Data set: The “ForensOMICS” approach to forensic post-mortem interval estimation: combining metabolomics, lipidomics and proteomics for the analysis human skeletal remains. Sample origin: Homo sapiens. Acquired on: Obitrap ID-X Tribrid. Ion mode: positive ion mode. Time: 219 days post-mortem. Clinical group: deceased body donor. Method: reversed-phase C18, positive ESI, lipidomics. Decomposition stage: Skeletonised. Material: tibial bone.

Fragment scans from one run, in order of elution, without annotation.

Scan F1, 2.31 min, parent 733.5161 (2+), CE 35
peak_mz: 147.3297, int: 2 | peak_mz: 147.3403, int: 2 | peak_mz: 147.3484, int: 2 | peak_mz: 147.3594, int: 4 | peak_mz: 147.3692, int: 2 | peak_mz: 147.3783, int: 2 | peak_mz: 169.1591, int: 1 | peak_mz: 173.4619, int: 11 |
peak_mz: 225.2600, int: 1 | peak_mz: 266.2844, int: 2 | peak_mz: 717.4590, int: 3 | peak_mz: 735.5220, int: 100 | peak_mz: 824.6631, int: 1 | peak_mz: 1360.1652, int: 2

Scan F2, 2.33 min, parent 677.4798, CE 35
peak_mz: 184.0734, int: 11 | peak_mz: 256.1297, int: 9 | peak_mz: 260.7429, int: 9 | peak_mz: 323.8969, int: 8 | peak_mz: 484.6903, int: 10 | peak_mz: 536.4952, int: 8 | peak_mz: 605.2318, int: 9 | peak_mz: 625.6340, int: 9 |
peak_mz: 677.4796, int: 100

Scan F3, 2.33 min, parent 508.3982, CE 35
peak_mz: 84.0598, int: 26 | peak_mz: 89.0595, int: 62 | peak_mz: 95.0856, int: 29 | peak_mz: 104.1067, int: 42 | peak_mz: 104.8760, int: 34 | peak_mz: 105.0695, int: 35 | peak_mz: 133.0857, int: 59 | peak_mz: 184.0732, int: 44 |
peak_mz: 187.9830, int: 26 | peak_mz: 225.0426, int: 40 | peak_mz: 299.0611, int: 100 | peak_mz: 371.1009, int: 49 | peak_mz: 407.3104, int: 28 | peak_mz: 491.4303, int: 37

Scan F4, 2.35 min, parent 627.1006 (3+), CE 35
peak_mz: 173.4631, int: 100 | peak_mz: 177.1119, int: 31 | peak_mz: 221.1374, int: 12 | peak_mz: 243.1513, int: 15 | peak_mz: 279.2314, int: 15 | peak_mz: 317.5080, int: 12 | peak_mz: 415.2535, int: 11 | peak_mz: 531.7368, int: 11 |
peak_mz: 614.0938, int: 11 | peak_mz: 710.8427, int: 11 | peak_mz: 862.9247, int: 13 | peak_mz: 982.1905, int: 13 | peak_mz: 1228.6603, int: 12 | peak_mz: 1521.4060, int: 12

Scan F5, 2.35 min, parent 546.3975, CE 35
peak_mz: 89.0594, int: 91 | peak_mz: 120.9573, int: 39 | peak_mz: 121.0642, int: 55 | peak_mz: 165.0909, int: 100 | peak_mz: 177.8024, int: 40 | peak_mz: 231.1131, int: 43 | peak_mz: 236.8020, int: 45 | peak_mz: 261.2385, int: 43 |
peak_mz: 279.7466, int: 39 | peak_mz: 316.9377, int: 44 | peak_mz: 366.2063, int: 50 | peak_mz: 391.8805, int: 43 | peak_mz: 529.3740, int: 72 | peak_mz: 539.8218, int: 47

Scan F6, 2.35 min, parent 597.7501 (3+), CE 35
peak_mz: 173.4579, int: 100 | peak_mz: 173.4667, int: 28 | peak_mz: 177.1117, int: 30 | peak_mz: 191.6400, int: 11 | peak_mz: 221.1374, int: 14 | peak_mz: 312.2475, int: 10 | peak_mz: 371.2271, int: 13 | peak_mz: 420.0174, int: 11 |
peak_mz: 476.8869, int: 11 | peak_mz: 553.4257, int: 11 | peak_mz: 1196.7847, int: 12 | peak_mz: 1292.8978, int: 11 | peak_mz: 1511.9646, int: 11 | peak_mz: 1578.1953, int: 11

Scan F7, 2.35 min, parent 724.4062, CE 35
peak_mz: 121.1017, int: 67 | peak_mz: 133.0863, int: 100 | peak_mz: 233.8275, int: 70 | peak_mz: 258.1120, int: 75 | peak_mz: 339.2243, int: 67 | peak_mz: 346.1932, int: 74 | peak_mz: 548.3049, int: 82 | peak_mz: 578.1831, int: 81

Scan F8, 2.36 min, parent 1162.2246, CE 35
peak_mz: 143.0677, int: 41 | peak_mz: 144.9317, int: 54 | peak_mz: 147.1204, int: 51 | peak_mz: 204.9974, int: 47 | peak_mz: 217.0732, int: 49 | peak_mz: 223.2195, int: 55 | peak_mz: 225.1747, int: 50 | peak_mz: 293.7013, int: 56 |
peak_mz: 299.0288, int: 64 | peak_mz: 346.4102, int: 58 | peak_mz: 361.9244, int: 63 | peak_mz: 456.2307, int: 62 | peak_mz: 515.8376, int: 60 | peak_mz: 731.4307, int: 100

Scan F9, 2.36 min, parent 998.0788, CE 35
peak_mz: 98.9299, int: 47 | peak_mz: 114.1143, int: 51 | peak_mz: 165.9287, int: 71 | peak_mz: 166.0492, int: 64 | peak_mz: 221.9634, int: 80 | peak_mz: 231.7842, int: 83 | peak_mz: 252.7186, int: 100 | peak_mz: 428.3940, int: 80 |
peak_mz: 435.4584, int: 81 | peak_mz: 674.2989, int: 91 | peak_mz: 691.6461, int: 86 | peak_mz: 951.9907, int: 93

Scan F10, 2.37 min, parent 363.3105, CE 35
peak_mz: 91.9811, int: 21 | peak_mz: 102.9997, int: 22 | peak_mz: 178.2168, int: 22 | peak_mz: 214.9357, int: 20 | peak_mz: 250.1268, int: 23 | peak_mz: 267.2787, int: 76 | peak_mz: 305.2949, int: 73 | peak_mz: 347.3058, int: 100 |
peak_mz: 358.7402, int: 26

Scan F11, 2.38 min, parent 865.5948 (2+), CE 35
peak_mz: 151.7854, int: 5 | peak_mz: 168.5726, int: 6 | peak_mz: 173.4587, int: 100 | peak_mz: 173.4679, int: 14 | peak_mz: 177.1116, int: 13 | peak_mz: 221.1374, int: 8 | peak_mz: 243.1503, int: 7 | peak_mz: 249.0914, int: 7 |
peak_mz: 276.8753, int: 6 | peak_mz: 338.0040, int: 7 | peak_mz: 597.4586, int: 7 | peak_mz: 1085.3579, int: 8

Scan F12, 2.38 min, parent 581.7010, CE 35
peak_mz: 89.0596, int: 94 | peak_mz: 129.9079, int: 75 | peak_mz: 165.0907, int: 100 | peak_mz: 191.0486, int: 80 | peak_mz: 464.5025, int: 92 | peak_mz: 517.4746, int: 98

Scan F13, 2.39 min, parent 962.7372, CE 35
peak_mz: 105.1300, int: 27 | peak_mz: 106.8828, int: 25 | peak_mz: 119.0743, int: 28 | peak_mz: 147.8745, int: 42 | peak_mz: 173.1532, int: 100 | peak_mz: 184.0657, int: 45 | peak_mz: 205.2281, int: 40 | peak_mz: 348.2529, int: 44 |
peak_mz: 413.6616, int: 47 | peak_mz: 683.1912, int: 44 | peak_mz: 740.8021, int: 55

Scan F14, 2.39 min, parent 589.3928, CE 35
peak_mz: 87.0464, int: 15 | peak_mz: 111.9495, int: 16 | peak_mz: 112.0938, int: 15 | peak_mz: 300.7823, int: 18 | peak_mz: 343.0294, int: 16 | peak_mz: 376.3232, int: 16 | peak_mz: 488.3666, int: 20 | peak_mz: 554.8597, int: 17 |
peak_mz: 571.4808, int: 38 | peak_mz: 589.3901, int: 100

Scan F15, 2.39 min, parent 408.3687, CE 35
peak_mz: 71.9680, int: 7 | peak_mz: 95.9323, int: 5 | peak_mz: 100.8562, int: 6 | peak_mz: 132.0802, int: 23 | peak_mz: 139.1766, int: 6 | peak_mz: 160.0751, int: 100 | peak_mz: 263.9259, int: 6 | peak_mz: 284.0796, int: 5 |
peak_mz: 343.2216, int: 7

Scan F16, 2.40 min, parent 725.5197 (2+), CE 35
peak_mz: 124.0874, int: 7 | peak_mz: 133.0855, int: 38 | peak_mz: 148.0654, int: 7 | peak_mz: 162.0708, int: 8 | peak_mz: 173.4594, int: 100 | peak_mz: 177.1116, int: 13 | peak_mz: 211.1356, int: 7 | peak_mz: 221.1380, int: 17 |
peak_mz: 250.5911, int: 9 | peak_mz: 310.6313, int: 8 | peak_mz: 355.6884, int: 7 | peak_mz: 559.7023, int: 7 | peak_mz: 943.8398, int: 8 | peak_mz: 1385.6698, int: 9

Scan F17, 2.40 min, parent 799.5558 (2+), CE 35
peak_mz: 133.0856, int: 100 | peak_mz: 147.3346, int: 28 | peak_mz: 147.3444, int: 33 | peak_mz: 147.3541, int: 75 | peak_mz: 147.3640, int: 46 | peak_mz: 147.3743, int: 36 | peak_mz: 173.4556, int: 84 | peak_mz: 173.4652, int: 99 |
peak_mz: 177.1115, int: 57 | peak_mz: 340.4393, int: 28 | peak_mz: 799.5567, int: 43 | peak_mz: 1178.2764, int: 31 | peak_mz: 1373.4802, int: 32 | peak_mz: 1519.6912, int: 29

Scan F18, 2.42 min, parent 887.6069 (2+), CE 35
peak_mz: 162.1195, int: 11 | peak_mz: 173.4567, int: 100 | peak_mz: 173.4661, int: 56 | peak_mz: 179.5742, int: 11 | peak_mz: 213.8086, int: 11 | peak_mz: 226.7321, int: 14 | peak_mz: 234.7521, int: 12 | peak_mz: 279.1822, int: 13 |
peak_mz: 418.0834, int: 12 | peak_mz: 458.4634, int: 12 | peak_mz: 1135.1031, int: 13 | peak_mz: 1362.1636, int: 14 | peak_mz: 1551.3459, int: 14 | peak_mz: 1566.5353, int: 19

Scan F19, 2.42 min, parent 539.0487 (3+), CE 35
peak_mz: 147.3425, int: 16 | peak_mz: 147.3534, int: 26 | peak_mz: 147.3636, int: 33 | peak_mz: 173.4565, int: 48 | peak_mz: 173.4656, int: 30 | peak_mz: 177.1120, int: 24 | peak_mz: 221.1379, int: 31 | peak_mz: 227.1998, int: 19 |
peak_mz: 241.2157, int: 37 | peak_mz: 327.2008, int: 100 | peak_mz: 327.2214, int: 15 | peak_mz: 341.1816, int: 17 | peak_mz: 523.3827, int: 45 | peak_mz: 523.4204, int: 25

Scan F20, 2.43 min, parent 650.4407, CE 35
peak_mz: 86.0961, int: 23 | peak_mz: 106.9784, int: 12 | peak_mz: 124.9995, int: 14 | peak_mz: 136.9217, int: 13 | peak_mz: 184.0729, int: 100 | peak_mz: 243.7883, int: 14 | peak_mz: 301.0425, int: 11 | peak_mz: 382.7123, int: 13 |
peak_mz: 650.4471, int: 98

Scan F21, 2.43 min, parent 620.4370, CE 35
peak_mz: 89.0594, int: 20 | peak_mz: 129.0341, int: 6 | peak_mz: 133.0859, int: 12 | peak_mz: 277.2162, int: 15 | peak_mz: 308.3311, int: 18 | peak_mz: 561.1942, int: 17 | peak_mz: 586.3976, int: 8 | peak_mz: 603.4084, int: 21 |
peak_mz: 620.4407, int: 100

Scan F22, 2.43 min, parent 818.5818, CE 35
peak_mz: 89.0593, int: 98 | peak_mz: 94.9189, int: 42 | peak_mz: 117.8563, int: 58 | peak_mz: 133.0855, int: 100 | peak_mz: 144.8685, int: 53 | peak_mz: 144.9251, int: 73 | peak_mz: 185.1139, int: 75 | peak_mz: 210.9480, int: 66

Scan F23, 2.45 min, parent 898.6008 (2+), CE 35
peak_mz: 166.6617, int: 8 | peak_mz: 169.4498, int: 8 | peak_mz: 173.4551, int: 30 | peak_mz: 173.4647, int: 51 | peak_mz: 176.8128, int: 9 | peak_mz: 194.6167, int: 9 | peak_mz: 204.5052, int: 9 | peak_mz: 209.8066, int: 8 |
peak_mz: 225.9974, int: 9 | peak_mz: 227.2001, int: 100 | peak_mz: 289.4069, int: 10 | peak_mz: 347.0005, int: 9 | peak_mz: 898.5958, int: 30 | peak_mz: 1228.4484, int: 10

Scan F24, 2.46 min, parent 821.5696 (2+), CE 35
peak_mz: 136.2088, int: 11 | peak_mz: 143.7038, int: 12 | peak_mz: 169.2268, int: 12 | peak_mz: 173.4593, int: 100 | peak_mz: 174.0729, int: 13 | peak_mz: 177.1117, int: 25 | peak_mz: 202.5827, int: 13 | peak_mz: 205.7150, int: 12 |
peak_mz: 258.3783, int: 14 | peak_mz: 314.2082, int: 15 | peak_mz: 345.2778, int: 14 | peak_mz: 557.4721, int: 17 | peak_mz: 684.3640, int: 16 | peak_mz: 1152.7963, int: 18

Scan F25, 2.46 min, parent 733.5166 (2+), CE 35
peak_mz: 133.0855, int: 100 | peak_mz: 134.0892, int: 13 | peak_mz: 173.4570, int: 78 | peak_mz: 173.4664, int: 37 | peak_mz: 177.1116, int: 44 | peak_mz: 207.6382, int: 14 | peak_mz: 221.1378, int: 19 | peak_mz: 265.1638, int: 14 |
peak_mz: 283.1748, int: 14 | peak_mz: 559.0830, int: 12 | peak_mz: 726.0043, int: 20 | peak_mz: 735.0215, int: 30 | peak_mz: 962.6005, int: 16 | peak_mz: 1142.8229, int: 13

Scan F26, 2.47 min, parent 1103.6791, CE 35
peak_mz: 104.8624, int: 51 | peak_mz: 111.0769, int: 55 | peak_mz: 124.9695, int: 59 | peak_mz: 161.0847, int: 79 | peak_mz: 198.1817, int: 77 | peak_mz: 226.7467, int: 82 | peak_mz: 362.8204, int: 83 | peak_mz: 372.8204, int: 82 |
peak_mz: 727.2732, int: 100

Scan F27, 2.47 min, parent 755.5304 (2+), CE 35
peak_mz: 133.0855, int: 100 | peak_mz: 134.0888, int: 10 | peak_mz: 173.4586, int: 24 | peak_mz: 177.1117, int: 54 | peak_mz: 178.1153, int: 10 | peak_mz: 199.1249, int: 9 | peak_mz: 221.1377, int: 15 | peak_mz: 313.3097, int: 19 |
peak_mz: 357.3357, int: 13 | peak_mz: 747.5168, int: 13 | peak_mz: 961.5965, int: 8 | peak_mz: 1097.7922, int: 11 | peak_mz: 1185.8433, int: 12 | peak_mz: 1229.8639, int: 11

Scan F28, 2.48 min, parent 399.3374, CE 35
peak_mz: 75.0134, int: 22 | peak_mz: 121.0645, int: 55 | peak_mz: 160.0755, int: 61 | peak_mz: 161.0787, int: 56 | peak_mz: 271.1537, int: 84 | peak_mz: 283.2627, int: 30 | peak_mz: 293.2049, int: 23 | peak_mz: 297.2971, int: 100

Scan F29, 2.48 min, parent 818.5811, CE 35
peak_mz: 89.0595, int: 58 | peak_mz: 89.8860, int: 35 | peak_mz: 103.8580, int: 44 | peak_mz: 116.1394, int: 42 | peak_mz: 130.9986, int: 66 | peak_mz: 133.0856, int: 100 | peak_mz: 282.1809, int: 87 | peak_mz: 293.1969, int: 87 |
peak_mz: 325.1164, int: 80

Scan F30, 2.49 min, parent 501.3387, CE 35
peak_mz: 69.0698, int: 21 | peak_mz: 71.9208, int: 23 | peak_mz: 95.0854, int: 24 | peak_mz: 148.0369, int: 23 | peak_mz: 192.1735, int: 23 | peak_mz: 329.0172, int: 24 | peak_mz: 501.3385, int: 100

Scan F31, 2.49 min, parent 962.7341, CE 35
peak_mz: 135.9001, int: 42 | peak_mz: 168.8216, int: 43 | peak_mz: 173.1529, int: 100 | peak_mz: 196.2341, int: 46 | peak_mz: 209.1590, int: 53 | peak_mz: 248.2310, int: 49 | peak_mz: 326.9346, int: 48 | peak_mz: 327.1429, int: 52 |
peak_mz: 422.2913, int: 49 | peak_mz: 567.4751, int: 49 | peak_mz: 600.8920, int: 53 | peak_mz: 659.3865, int: 54 | peak_mz: 864.0330, int: 51 | peak_mz: 930.6848, int: 58

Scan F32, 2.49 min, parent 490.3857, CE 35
peak_mz: 104.9885, int: 67 | peak_mz: 165.0903, int: 100 | peak_mz: 194.2319, int: 62 | peak_mz: 308.6729, int: 76

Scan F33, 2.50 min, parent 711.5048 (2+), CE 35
peak_mz: 133.0855, int: 100 | peak_mz: 173.4566, int: 29 | peak_mz: 173.4672, int: 17 | peak_mz: 177.1117, int: 50 | peak_mz: 199.1254, int: 9 | peak_mz: 221.1377, int: 20 | peak_mz: 243.1506, int: 9 | peak_mz: 309.1902, int: 11 |
peak_mz: 313.3092, int: 13 | peak_mz: 357.3367, int: 13 | peak_mz: 703.4936, int: 12 | peak_mz: 711.5031, int: 17 | peak_mz: 960.5947, int: 8 | peak_mz: 1184.8447, int: 11

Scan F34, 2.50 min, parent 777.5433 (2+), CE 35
peak_mz: 133.0855, int: 100 | peak_mz: 173.4636, int: 40 | peak_mz: 177.1117, int: 39 | peak_mz: 199.1245, int: 13 | peak_mz: 221.1380, int: 34 | peak_mz: 309.1897, int: 10 | peak_mz: 313.3098, int: 21 | peak_mz: 353.2172, int: 10 |
peak_mz: 397.2442, int: 9 | peak_mz: 769.0247, int: 13 | peak_mz: 769.5298, int: 15 | peak_mz: 1140.8175, int: 11 | peak_mz: 1141.8152, int: 10 | peak_mz: 1360.9542, int: 10

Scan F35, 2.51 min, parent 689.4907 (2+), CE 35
peak_mz: 133.0854, int: 83 | peak_mz: 134.0888, int: 19 | peak_mz: 173.4602, int: 100 | peak_mz: 177.1116, int: 34 | peak_mz: 178.1147, int: 17 | peak_mz: 221.1380, int: 19 | peak_mz: 313.3084, int: 12 | peak_mz: 353.2144, int: 10 |
peak_mz: 358.3414, int: 11 | peak_mz: 681.9796, int: 19 | peak_mz: 989.5967, int: 11 | peak_mz: 1006.6248, int: 10 | peak_mz: 1098.7886, int: 11 | peak_mz: 1142.8174, int: 10

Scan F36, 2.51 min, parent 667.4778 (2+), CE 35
peak_mz: 133.0854, int: 100 | peak_mz: 134.0888, int: 29 | peak_mz: 173.4567, int: 51 | peak_mz: 173.4659, int: 25 | peak_mz: 177.1116, int: 60 | peak_mz: 221.1376, int: 22 | peak_mz: 325.1833, int: 18 | peak_mz: 573.4526, int: 20 |
peak_mz: 605.4231, int: 22 | peak_mz: 623.4322, int: 46 | peak_mz: 668.9801, int: 17 | peak_mz: 669.4136, int: 47 | peak_mz: 1013.1781, int: 15 | peak_mz: 1114.8934, int: 15

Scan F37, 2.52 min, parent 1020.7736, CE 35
peak_mz: 120.0715, int: 48 | peak_mz: 131.9527, int: 52 | peak_mz: 173.1531, int: 100 | peak_mz: 209.1423, int: 56 | peak_mz: 236.9154, int: 56 | peak_mz: 395.3938, int: 66 | peak_mz: 499.4601, int: 61

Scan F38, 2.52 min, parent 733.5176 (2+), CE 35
peak_mz: 133.0855, int: 66 | peak_mz: 173.4616, int: 100 | peak_mz: 177.1116, int: 41 | peak_mz: 199.1245, int: 9 | peak_mz: 221.1375, int: 9 | peak_mz: 229.6510, int: 11 | peak_mz: 265.1639, int: 10 | peak_mz: 313.3099, int: 11 |
peak_mz: 353.2160, int: 14 | peak_mz: 357.3347, int: 11 | peak_mz: 725.0068, int: 11 | peak_mz: 960.5856, int: 9 | peak_mz: 1052.7610, int: 14 | peak_mz: 1228.8723, int: 10

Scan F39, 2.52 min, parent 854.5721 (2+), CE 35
peak_mz: 147.3340, int: 7 | peak_mz: 147.3432, int: 8 | peak_mz: 147.3528, int: 17 | peak_mz: 147.3634, int: 21 | peak_mz: 147.3728, int: 11 | peak_mz: 173.4562, int: 23 | peak_mz: 173.4655, int: 19 | peak_mz: 227.1999, int: 100 |
peak_mz: 228.2023, int: 12 | peak_mz: 333.0426, int: 7 | peak_mz: 625.0765, int: 7 | peak_mz: 854.5741, int: 11 | peak_mz: 1096.7144, int: 7 | peak_mz: 1243.2516, int: 9

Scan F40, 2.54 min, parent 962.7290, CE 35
peak_mz: 106.0142, int: 56 | peak_mz: 108.8592, int: 65 | peak_mz: 125.1428, int: 58 | peak_mz: 129.1623, int: 64 | peak_mz: 132.0016, int: 55 | peak_mz: 162.7986, int: 64 | peak_mz: 173.1535, int: 66 | peak_mz: 196.0424, int: 71 |
peak_mz: 264.8165, int: 82 | peak_mz: 344.2265, int: 79 | peak_mz: 442.7652, int: 88 | peak_mz: 555.0110, int: 100 | peak_mz: 709.3933, int: 92 | peak_mz: 772.4830, int: 86

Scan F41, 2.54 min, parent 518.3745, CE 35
peak_mz: 84.9634, int: 20 | peak_mz: 87.0436, int: 20 | peak_mz: 108.9194, int: 16 | peak_mz: 126.8941, int: 16 | peak_mz: 242.9425, int: 17 | peak_mz: 335.9345, int: 17 | peak_mz: 375.3741, int: 30 | peak_mz: 518.3726, int: 100

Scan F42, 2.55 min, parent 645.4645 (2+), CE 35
peak_mz: 117.0907, int: 12 | peak_mz: 133.0854, int: 96 | peak_mz: 173.4606, int: 100 | peak_mz: 177.1118, int: 41 | peak_mz: 221.1376, int: 27 | peak_mz: 265.1649, int: 11 | peak_mz: 313.3091, int: 15 | peak_mz: 612.8133, int: 8 |
peak_mz: 637.4556, int: 13 | peak_mz: 637.9562, int: 18 | peak_mz: 793.6220, int: 9 | peak_mz: 812.4841, int: 10 | peak_mz: 917.5696, int: 10 | peak_mz: 965.7130, int: 13

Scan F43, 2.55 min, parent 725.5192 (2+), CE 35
peak_mz: 133.0854, int: 91 | peak_mz: 134.0887, int: 35 | peak_mz: 147.3403, int: 24 | peak_mz: 147.3506, int: 30 | peak_mz: 147.3604, int: 65 | peak_mz: 173.4552, int: 69 | peak_mz: 173.4648, int: 100 | peak_mz: 177.1112, int: 43 |
peak_mz: 229.6507, int: 31 | peak_mz: 244.8085, int: 26 | peak_mz: 352.9366, int: 30 | peak_mz: 354.0069, int: 25 | peak_mz: 642.4874, int: 26 | peak_mz: 1334.8314, int: 27

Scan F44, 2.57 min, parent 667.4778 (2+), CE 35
peak_mz: 133.0855, int: 100 | peak_mz: 173.4580, int: 60 | peak_mz: 173.4669, int: 13 | peak_mz: 177.1117, int: 37 | peak_mz: 199.1247, int: 15 | peak_mz: 221.1380, int: 30 | peak_mz: 243.1500, int: 11 | peak_mz: 309.1897, int: 12 |
peak_mz: 313.3091, int: 18 | peak_mz: 353.2159, int: 12 | peak_mz: 357.3360, int: 15 | peak_mz: 667.4775, int: 12 | peak_mz: 964.7140, int: 13 | peak_mz: 1008.7294, int: 13

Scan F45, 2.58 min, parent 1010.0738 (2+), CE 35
peak_mz: 173.4637, int: 100 | peak_mz: 186.0759, int: 29 | peak_mz: 204.0863, int: 29 | peak_mz: 221.1685, int: 15 | peak_mz: 275.2117, int: 16 | peak_mz: 311.5695, int: 16 | peak_mz: 359.9576, int: 14 | peak_mz: 535.5662, int: 19 |
peak_mz: 540.9388, int: 17 | peak_mz: 555.5751, int: 15 | peak_mz: 711.3552, int: 15 | peak_mz: 750.2935, int: 17 | peak_mz: 992.7141, int: 27 | peak_mz: 1024.6688, int: 18

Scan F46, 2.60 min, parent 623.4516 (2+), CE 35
peak_mz: 117.0905, int: 12 | peak_mz: 133.0854, int: 100 | peak_mz: 173.4602, int: 35 | peak_mz: 177.1116, int: 51 | peak_mz: 199.1246, int: 18 | peak_mz: 221.1377, int: 21 | peak_mz: 243.1511, int: 11 | peak_mz: 313.3092, int: 16 |
peak_mz: 353.2159, int: 9 | peak_mz: 357.3365, int: 13 | peak_mz: 614.9374, int: 12 | peak_mz: 696.4351, int: 9 | peak_mz: 784.4888, int: 9 | peak_mz: 920.6851, int: 11

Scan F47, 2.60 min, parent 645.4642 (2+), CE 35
peak_mz: 117.0907, int: 19 | peak_mz: 133.0855, int: 99 | peak_mz: 173.4610, int: 100 | peak_mz: 177.1118, int: 48 | peak_mz: 199.1246, int: 14 | peak_mz: 221.1378, int: 41 | peak_mz: 243.1507, int: 12 | peak_mz: 309.1891, int: 13 |
peak_mz: 313.3095, int: 16 | peak_mz: 357.3354, int: 12 | peak_mz: 784.4897, int: 20 | peak_mz: 828.5185, int: 12 | peak_mz: 1052.7672, int: 12 | peak_mz: 1053.7728, int: 12

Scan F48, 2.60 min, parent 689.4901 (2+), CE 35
peak_mz: 131.0697, int: 9 | peak_mz: 133.0855, int: 61 | peak_mz: 173.4621, int: 100 | peak_mz: 177.1118, int: 29 | peak_mz: 222.1404, int: 12 | peak_mz: 297.0794, int: 9 | peak_mz: 505.3137, int: 10 | peak_mz: 641.3168, int: 8 |
peak_mz: 686.7689, int: 9 | peak_mz: 784.4933, int: 9 | peak_mz: 828.6545, int: 8 | peak_mz: 853.8765, int: 9 | peak_mz: 1068.7610, int: 10 | peak_mz: 1142.8240, int: 9

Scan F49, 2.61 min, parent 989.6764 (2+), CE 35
peak_mz: 173.4593, int: 100 | peak_mz: 173.4694, int: 13 | peak_mz: 201.3151, int: 6 | peak_mz: 220.8326, int: 7 | peak_mz: 381.5637, int: 8 | peak_mz: 460.1124, int: 7 | peak_mz: 475.2237, int: 7 | peak_mz: 534.9125, int: 6 |
peak_mz: 691.7084, int: 8 | peak_mz: 1023.1938, int: 8 | peak_mz: 1489.3301, int: 7 | peak_mz: 1679.4846, int: 7 | peak_mz: 1760.0455, int: 7 | peak_mz: 1827.9885, int: 7

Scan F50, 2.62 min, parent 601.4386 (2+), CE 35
peak_mz: 117.0907, int: 13 | peak_mz: 133.0855, int: 100 | peak_mz: 134.0888, int: 11 | peak_mz: 155.0988, int: 13 | peak_mz: 173.4590, int: 38 | peak_mz: 177.1117, int: 46 | peak_mz: 178.1149, int: 10 | peak_mz: 221.1377, int: 24 |
peak_mz: 313.3099, int: 12 | peak_mz: 357.3371, int: 9 | peak_mz: 593.4259, int: 13 | peak_mz: 877.6697, int: 10 | peak_mz: 965.7192, int: 9 | peak_mz: 1009.7390, int: 9

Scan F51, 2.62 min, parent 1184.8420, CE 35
peak_mz: 117.0907, int: 25 | peak_mz: 133.0854, int: 100 | peak_mz: 147.0188, int: 26 | peak_mz: 177.1118, int: 57 | peak_mz: 299.8101, int: 30 | peak_mz: 313.3098, int: 36 | peak_mz: 337.9529, int: 30 | peak_mz: 724.8657, int: 34 |
peak_mz: 879.1737, int: 42 | peak_mz: 915.5913, int: 40 | peak_mz: 1168.8069, int: 47

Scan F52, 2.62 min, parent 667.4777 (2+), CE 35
peak_mz: 133.0854, int: 72 | peak_mz: 173.4619, int: 100 | peak_mz: 177.1115, int: 30 | peak_mz: 187.7086, int: 9 | peak_mz: 199.1247, int: 9 | peak_mz: 221.1382, int: 9 | peak_mz: 239.8040, int: 9 | peak_mz: 256.9774, int: 9 |
peak_mz: 275.6612, int: 9 | peak_mz: 282.8200, int: 9 | peak_mz: 505.4887, int: 10 | peak_mz: 996.0152, int: 9 | peak_mz: 1076.9551, int: 10 | peak_mz: 1195.4789, int: 11

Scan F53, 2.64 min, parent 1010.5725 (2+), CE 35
peak_mz: 173.4577, int: 100 | peak_mz: 173.4671, int: 27 | peak_mz: 178.0753, int: 7 | peak_mz: 186.0760, int: 10 | peak_mz: 204.0861, int: 18 | peak_mz: 299.4899, int: 8 | peak_mz: 508.3992, int: 7 | peak_mz: 530.5158, int: 7 |
peak_mz: 636.5446, int: 8

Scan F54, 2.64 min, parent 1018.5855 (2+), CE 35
peak_mz: 173.4548, int: 37 | peak_mz: 173.4644, int: 100 | peak_mz: 186.0755, int: 50 | peak_mz: 204.0861, int: 88 | peak_mz: 420.3846, int: 23 | peak_mz: 497.2958, int: 23 | peak_mz: 867.4518, int: 23 | peak_mz: 949.6041, int: 28 |
peak_mz: 983.6714, int: 25 | peak_mz: 1331.8853, int: 23 | peak_mz: 1437.8765, int: 28 | peak_mz: 1449.1943, int: 22 | peak_mz: 1567.9480, int: 27 | peak_mz: 1574.8003, int: 23

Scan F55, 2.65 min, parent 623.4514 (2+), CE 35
peak_mz: 117.0906, int: 16 | peak_mz: 133.0855, int: 100 | peak_mz: 134.0890, int: 12 | peak_mz: 173.4549, int: 16 | peak_mz: 173.4643, int: 43 | peak_mz: 177.1117, int: 44 | peak_mz: 178.1150, int: 11 | peak_mz: 199.1247, int: 16 |
peak_mz: 221.1379, int: 19 | peak_mz: 283.1745, int: 12 | peak_mz: 313.3103, int: 17 | peak_mz: 615.4417, int: 14 | peak_mz: 615.9404, int: 11 | peak_mz: 1009.7413, int: 20

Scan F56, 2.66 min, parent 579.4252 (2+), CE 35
peak_mz: 117.0907, int: 17 | peak_mz: 131.0700, int: 14 | peak_mz: 133.0855, int: 100 | peak_mz: 173.4629, int: 69 | peak_mz: 177.1117, int: 47 | peak_mz: 199.1250, int: 14 | peak_mz: 221.1379, int: 41 | peak_mz: 265.1638, int: 17 |
peak_mz: 313.3092, int: 12 | peak_mz: 450.2750, int: 18 | peak_mz: 679.4056, int: 12 | peak_mz: 740.4635, int: 13 | peak_mz: 784.4895, int: 25 | peak_mz: 920.6816, int: 15

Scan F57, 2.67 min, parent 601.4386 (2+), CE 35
peak_mz: 133.0855, int: 100 | peak_mz: 147.3479, int: 14 | peak_mz: 147.3587, int: 22 | peak_mz: 147.3681, int: 15 | peak_mz: 147.3777, int: 12 | peak_mz: 173.4568, int: 36 | peak_mz: 173.4664, int: 20 | peak_mz: 177.1116, int: 43 |
peak_mz: 199.1254, int: 14 | peak_mz: 221.1378, int: 30 | peak_mz: 313.3087, int: 18 | peak_mz: 592.9264, int: 19 | peak_mz: 784.4902, int: 15 | peak_mz: 1008.7333, int: 16

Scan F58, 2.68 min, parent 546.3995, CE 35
peak_mz: 82.8707, int: 34 | peak_mz: 101.8794, int: 36 | peak_mz: 134.1645, int: 36 | peak_mz: 159.0648, int: 100 | peak_mz: 381.2995, int: 78 | peak_mz: 510.0890, int: 37 | peak_mz: 546.4023, int: 65

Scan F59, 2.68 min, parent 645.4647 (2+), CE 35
peak_mz: 117.0904, int: 11 | peak_mz: 133.0854, int: 100 | peak_mz: 147.3513, int: 18 | peak_mz: 147.3612, int: 35 | peak_mz: 173.4595, int: 75 | peak_mz: 177.1116, int: 57 | peak_mz: 221.1379, int: 21 | peak_mz: 239.1489, int: 12 |
peak_mz: 313.3086, int: 18 | peak_mz: 321.2769, int: 11 | peak_mz: 543.5576, int: 11 | peak_mz: 1053.7751, int: 13 | peak_mz: 1136.3226, int: 11 | peak_mz: 1141.8230, int: 13

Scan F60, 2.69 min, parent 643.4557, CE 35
peak_mz: 89.0594, int: 100 | peak_mz: 95.8587, int: 54 | peak_mz: 133.0855, int: 64 | peak_mz: 177.1119, int: 48 | peak_mz: 295.2272, int: 82 | peak_mz: 395.3186, int: 43 | peak_mz: 458.8586, int: 47
